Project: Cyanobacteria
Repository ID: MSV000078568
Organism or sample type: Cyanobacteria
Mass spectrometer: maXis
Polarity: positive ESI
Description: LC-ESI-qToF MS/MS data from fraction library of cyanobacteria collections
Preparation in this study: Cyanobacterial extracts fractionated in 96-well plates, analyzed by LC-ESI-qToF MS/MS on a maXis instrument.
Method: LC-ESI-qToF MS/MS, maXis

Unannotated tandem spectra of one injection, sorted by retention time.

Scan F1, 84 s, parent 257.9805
178.946 100
134.956 40
179.963 21
196.955 19
212.972 16
197.973 13
256.265 12
207.177 11
162.969 11
163.964 10

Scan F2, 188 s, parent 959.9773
959.971 100
498.758 7
733.779 7
866.175 7
871.655 7
930.413 7
763.804 7
866.362 7
913.016 7
235.149 7

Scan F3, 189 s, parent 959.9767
959.968 100
154.900 9
801.673 8
626.410 8
882.660 8
890.334 8
783.161 7
179.014 7
809.293 7
799.628 7

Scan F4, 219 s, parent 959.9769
959.967 100
661.705 9
872.702 9
878.709 9
807.353 9
845.759 9
906.952 9
424.908 8
890.584 8
803.354 8

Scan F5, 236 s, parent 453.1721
453.168 100
292.939 6
374.915 6
371.029 6
347.877 6
423.854 6
361.018 6
421.857 6
357.197 5
403.449 5

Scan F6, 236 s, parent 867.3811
453.165 100
454.168 23
437.187 11
455.171 10
649.865 9
456.179 9
761.621 7
825.769 7
690.191 7
369.424 6

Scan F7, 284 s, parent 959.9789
959.968 100
741.276 9
697.694 9
836.758 9
706.232 8
880.656 8
954.617 8
766.325 8
889.693 8
824.128 8

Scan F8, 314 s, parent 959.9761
959.964 100
627.057 10
793.124 9
795.143 8
797.850 8
841.659 8
866.285 8
876.709 8
729.401 8
957.699 8

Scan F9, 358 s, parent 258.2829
258.279 100
216.931 13
200.919 12
207.178 10
241.172 10
169.957 10
256.302 9
135.057 8
178.992 8
131.108 8

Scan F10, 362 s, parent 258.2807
258.278 100
256.302 18
256.262 13
234.936 10
218.935 7
177.168 7
188.984 7
196.140 6
217.049 6
159.070 6

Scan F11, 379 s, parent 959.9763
959.968 100
803.732 9
842.001 9
144.023 8
888.163 7
670.541 7
852.138 7
877.341 7
957.078 7
727.779 7

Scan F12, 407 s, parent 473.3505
473.346 100
279.118 7
468.545 6
397.450 6
321.911 6
460.869 6
468.300 5
381.402 5
422.016 5
362.847 5

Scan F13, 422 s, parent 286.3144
286.311 100
284.332 10
220.938 8
111.117 6
200.876 5
225.893 5
255.136 4
229.087 4
194.951 4
270.193 4

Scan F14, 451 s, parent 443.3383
443.334 100
441.293 16
324.896 8
362.267 6
105.983 6
114.120 6
220.940 6
400.862 6
397.034 6
235.128 5

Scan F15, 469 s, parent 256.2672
137.100 100
214.009 72
232.033 60
198.151 59
214.129 58
250.944 56
188.986 55
137.958 54
233.056 54
179.003 51

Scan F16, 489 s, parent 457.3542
457.352 100
420.101 8
378.136 8
345.694 8
369.157 8
131.071 7
400.874 7
416.774 7
140.901 7
211.169 7

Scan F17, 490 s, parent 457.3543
457.353 100
188.105 8
415.397 8
302.884 8
399.190 8
258.168 8
297.271 8
385.330 8
276.921 7
423.276 7

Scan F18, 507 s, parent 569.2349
569.229 100
226.953 32
430.908 14
362.932 10
352.029 7
372.253 7
338.241 7
132.983 7
429.668 7
487.118 6

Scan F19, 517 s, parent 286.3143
286.310 100
220.933 17
226.950 10
260.139 8
164.878 8
242.916 8
185.842 7
270.026 7
269.307 7
201.879 6

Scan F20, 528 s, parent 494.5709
494.566 100
288.922 32
226.951 10
424.888 6
356.914 6
465.498 5
90.976 5
163.114 5
168.925 4
203.868 4

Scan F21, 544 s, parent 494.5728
226.951 100
288.925 23
220.939 17
411.932 14
380.838 13
378.825 12
424.904 12
216.922 12
283.164 12
356.910 12

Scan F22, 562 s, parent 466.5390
466.535 100
264.931 7
448.202 6
226.954 5
262.922 5
277.100 5
458.206 4
337.366 4
149.017 4
393.195 4

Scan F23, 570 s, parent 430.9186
226.953 100
158.965 17
362.924 14
294.935 9
227.957 8
428.310 8
429.160 7
185.104 6
316.860 5
59.989 5

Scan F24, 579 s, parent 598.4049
598.396 100
226.952 21
362.928 14
430.913 14
158.965 12
596.426 9
518.852 8
501.406 8
461.258 8
539.908 8

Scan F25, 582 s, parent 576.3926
574.412 100
226.956 88
565.402 64
442.869 57
263.136 55
573.393 54
573.343 50
566.046 46
574.521 46
252.975 43

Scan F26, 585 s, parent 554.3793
554.372 100
226.946 9
418.868 8
543.886 8
544.377 8
420.882 6
235.122 6
417.751 5
552.607 5
177.122 5

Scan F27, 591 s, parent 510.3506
508.545 100
508.577 93
226.953 40
294.956 20
324.211 20
238.893 19
430.241 19
97.101 19
301.151 19
167.181 18

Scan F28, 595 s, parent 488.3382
485.340 100
485.849 93
477.848 81
226.952 72
420.875 57
417.761 51
486.832 49
243.949 42
323.219 42
450.269 42

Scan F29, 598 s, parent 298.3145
298.313 100
184.890 11
158.965 6
185.888 5
250.129 4
250.850 3
258.284 3
226.951 3
253.905 3
182.894 3

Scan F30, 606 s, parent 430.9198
226.951 100
158.965 19
227.954 14
320.868 9
294.943 8
428.310 7
362.922 6
429.416 6
428.740 4
254.100 4

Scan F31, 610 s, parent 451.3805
451.378 100
413.266 25
301.211 7
295.049 7
325.162 7
158.959 7
189.003 7
411.226 7
270.849 7
349.293 7

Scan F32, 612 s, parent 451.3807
449.252 100
413.263 76
244.936 64
236.062 44
436.423 44
440.925 40
243.946 37
380.834 35
449.429 34
422.302 32

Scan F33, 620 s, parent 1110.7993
569.382 100
226.949 42
570.380 32
430.917 15
362.929 13
566.894 11
838.846 10
163.036 10
458.271 9
587.379 9

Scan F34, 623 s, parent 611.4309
569.380 100
611.429 48
570.383 19
571.385 14
457.254 11
472.929 9
378.907 9
404.818 9
608.360 9
226.955 8

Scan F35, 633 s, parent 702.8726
430.914 100
226.950 57
362.928 43
498.901 39
566.887 22
569.381 17
294.945 16
431.923 10
158.967 10
499.900 10

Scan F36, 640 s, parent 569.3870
569.380 100
226.951 47
430.917 38
549.542 30
158.962 29
362.924 24
294.942 21
548.529 16
457.267 14
498.896 13

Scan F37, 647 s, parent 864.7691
442.299 100
441.300 75
443.308 57
315.158 21
444.313 17
592.812 16
317.899 16
226.949 16
320.862 16
566.880 14

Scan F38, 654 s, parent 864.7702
442.299 100
441.293 86
443.302 37
226.953 20
320.868 14
728.789 11
362.936 10
566.886 8
592.808 8
393.836 7

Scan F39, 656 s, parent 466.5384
466.534 100
275.162 11
162.954 7
180.142 6
184.093 6
334.350 6
159.968 6
276.164 6
158.965 6
296.195 5

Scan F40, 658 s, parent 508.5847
441.298 100
508.581 64
442.299 26
371.173 7
443.302 6
306.896 6
226.954 6
453.775 5
362.922 5
319.199 5

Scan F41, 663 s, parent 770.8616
226.952 100
430.913 66
498.902 64
362.926 48
566.888 39
158.964 25
634.879 24
499.896 17
702.864 13
442.308 11

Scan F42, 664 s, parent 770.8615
226.952 100
430.914 82
498.904 51
362.929 35
566.892 32
634.870 22
158.962 20
702.864 17
431.904 13
567.886 10

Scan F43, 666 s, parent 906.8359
226.952 100
362.927 38
702.861 24
494.567 20
770.850 19
634.869 18
294.937 17
566.889 16
578.292 12
498.892 12

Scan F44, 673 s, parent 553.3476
497.280 100
498.282 53
550.627 12
254.285 10
442.303 9
441.298 9
441.209 8
469.374 8
195.811 7
151.117 7

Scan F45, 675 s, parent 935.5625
935.552 100
579.258 14
226.952 14
503.247 11
534.262 9
580.261 9
504.249 7
535.256 6
634.874 5
667.275 5

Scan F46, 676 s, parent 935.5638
935.553 100
579.258 17
534.263 13
503.239 12
226.950 9
552.236 9
535.265 7
504.250 7
638.277 6
580.263 5

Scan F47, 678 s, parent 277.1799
277.177 100
149.027 7
250.049 6
268.784 6
104.954 5
209.999 5
153.058 5
265.323 5
175.112 5
254.065 5

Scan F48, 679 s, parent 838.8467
226.954 100
566.891 25
702.865 25
158.967 23
430.910 22
362.925 21
634.876 19
770.853 14
498.898 12
159.968 11

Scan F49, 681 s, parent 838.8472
226.951 100
566.885 31
702.861 22
770.847 15
430.910 14
362.928 12
634.872 10
498.898 8
294.938 8
660.860 8

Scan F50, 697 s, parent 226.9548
159.002 100
90.998 36
62.016 12
100.114 11
211.228 11
156.929 9
141.032 8
143.994 8
180.854 8
184.151 8

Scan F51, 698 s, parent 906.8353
227.007 100
431.012 33
771.035 29
635.028 29
703.044 29
363.015 19
494.684 19
228.016 15
810.724 15
499.026 15

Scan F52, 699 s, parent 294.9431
159.042 100
227.062 25
111.928 8
160.046 8
229.141 8
247.298 8
161.045 8
157.059 7
166.820 6
182.985 6

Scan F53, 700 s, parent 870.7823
227.061 100
499.156 28
431.116 21
567.164 17
635.186 17
867.933 17
703.199 16
228.057 16
159.042 15
868.943 13

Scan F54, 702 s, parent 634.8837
227.062 100
363.103 96
431.123 55
159.040 54
499.142 19
569.659 17
567.159 14
632.753 13
432.121 13
631.764 12

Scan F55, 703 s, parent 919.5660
563.539 100
578.564 95
622.579 70
506.515 66
227.061 58
518.479 57
651.591 56
477.492 50
535.516 44
591.543 43

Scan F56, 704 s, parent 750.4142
709.724 100
710.726 52
711.719 45
227.061 35
748.210 24
712.727 18
713.734 13
747.212 11
363.097 11
269.094 10

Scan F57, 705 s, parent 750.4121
709.721 100
711.721 67
710.720 49
747.210 19
227.063 15
746.948 13
712.720 13
747.881 13
694.684 12
748.371 10

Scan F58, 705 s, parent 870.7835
227.061 100
363.103 33
567.158 30
159.042 24
431.124 21
432.115 15
703.215 13
867.953 11
635.182 11
492.385 10

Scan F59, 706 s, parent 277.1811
216.913 100
183.186 90
275.255 86
202.137 83
219.248 83
151.128 81
207.198 76
162.129 73
252.962 73
267.196 71

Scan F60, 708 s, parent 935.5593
431.121 100
227.061 89
363.104 73
567.170 61
159.042 39
635.184 39
771.215 38
579.534 35
626.547 32
703.201 30

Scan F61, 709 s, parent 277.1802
157.176 100
73.947 89
219.215 87
236.213 83
254.198 83
275.298 83
232.240 81
275.277 81
275.335 81
163.074 72

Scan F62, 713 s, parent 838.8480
227.062 100
431.127 45
567.160 42
703.203 34
635.187 31
363.101 25
499.148 24
159.041 24
295.073 16
705.188 16

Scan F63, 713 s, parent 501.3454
227.062 100
159.040 24
363.103 20
184.981 11
228.063 10
295.082 10
499.066 7
431.121 6
499.596 6
190.094 6

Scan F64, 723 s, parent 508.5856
441.404 100
164.979 29
417.350 29
345.851 28
307.108 26
339.241 25
442.399 25
227.005 22
453.896 22
505.663 22

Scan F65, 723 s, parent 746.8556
709.550 100
710.552 25
711.551 24
693.509 8
745.005 7
653.477 5
474.025 5
694.518 5
431.014 4
227.011 4

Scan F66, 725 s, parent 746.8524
709.379 100
710.382 43
711.375 22
226.950 18
746.848 13
158.965 9
744.834 9
270.968 8
200.951 7
693.341 7

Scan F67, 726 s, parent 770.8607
226.952 100
498.903 26
430.915 23
158.964 19
566.891 19
634.869 17
362.928 14
770.851 11
702.861 8
431.929 8

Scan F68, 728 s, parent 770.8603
226.953 100
498.905 50
158.963 45
430.913 31
566.900 30
362.927 30
108.082 13
634.883 12
227.958 12
635.868 11

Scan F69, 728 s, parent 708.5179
495.265 100
551.330 65
708.510 54
663.454 44
496.274 27
439.206 23
552.333 21
664.456 19
607.392 19
665.463 16

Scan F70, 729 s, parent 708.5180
495.266 100
663.449 89
708.511 88
551.328 66
664.456 54
439.200 38
496.268 30
607.390 29
552.331 18
383.137 11

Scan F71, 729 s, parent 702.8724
226.951 100
430.914 81
158.963 27
498.905 25
362.925 24
566.886 21
431.921 13
223.131 9
567.895 9
495.260 8

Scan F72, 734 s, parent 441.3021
439.721 100
265.257 69
438.720 69
239.067 61
375.381 61
64.997 58
141.942 58
304.710 51
372.349 46
389.366 35

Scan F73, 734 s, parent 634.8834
227.062 100
363.102 88
159.043 72
431.122 62
499.144 35
632.762 21
364.108 19
567.158 19
295.086 16
570.659 13

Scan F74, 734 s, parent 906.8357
227.060 100
903.994 57
904.997 45
886.976 34
885.977 32
635.177 31
159.041 30
431.119 28
363.100 26
703.201 26

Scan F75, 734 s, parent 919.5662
227.059 100
832.951 64
833.951 59
431.131 57
503.488 55
875.989 39
535.490 36
902.992 36
261.255 35
420.434 33

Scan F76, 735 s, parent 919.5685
832.947 100
591.544 46
833.963 44
476.481 41
902.990 41
227.064 33
518.476 33
492.451 32
503.491 31
901.968 30

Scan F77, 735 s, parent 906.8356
227.061 100
903.998 92
363.100 63
905.005 63
825.926 50
886.990 37
635.187 33
771.221 31
499.145 29
826.927 27

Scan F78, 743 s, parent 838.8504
227.062 100
567.168 39
363.104 34
703.208 33
431.121 23
635.187 20
159.041 16
771.223 16
499.149 14
568.157 13

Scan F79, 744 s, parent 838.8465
227.063 100
703.204 38
567.164 37
363.104 23
295.087 14
771.219 11
499.145 11
635.185 9
291.339 9
431.123 9

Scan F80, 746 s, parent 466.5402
227.059 100
363.108 84
232.234 76
263.251 72
463.875 70
230.088 64
159.042 61
329.852 61
255.034 57
401.184 57

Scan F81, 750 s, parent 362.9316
227.061 100
159.040 64
361.413 20
360.408 15
293.070 7
158.858 7
157.059 6
160.042 6
103.876 5
118.019 5
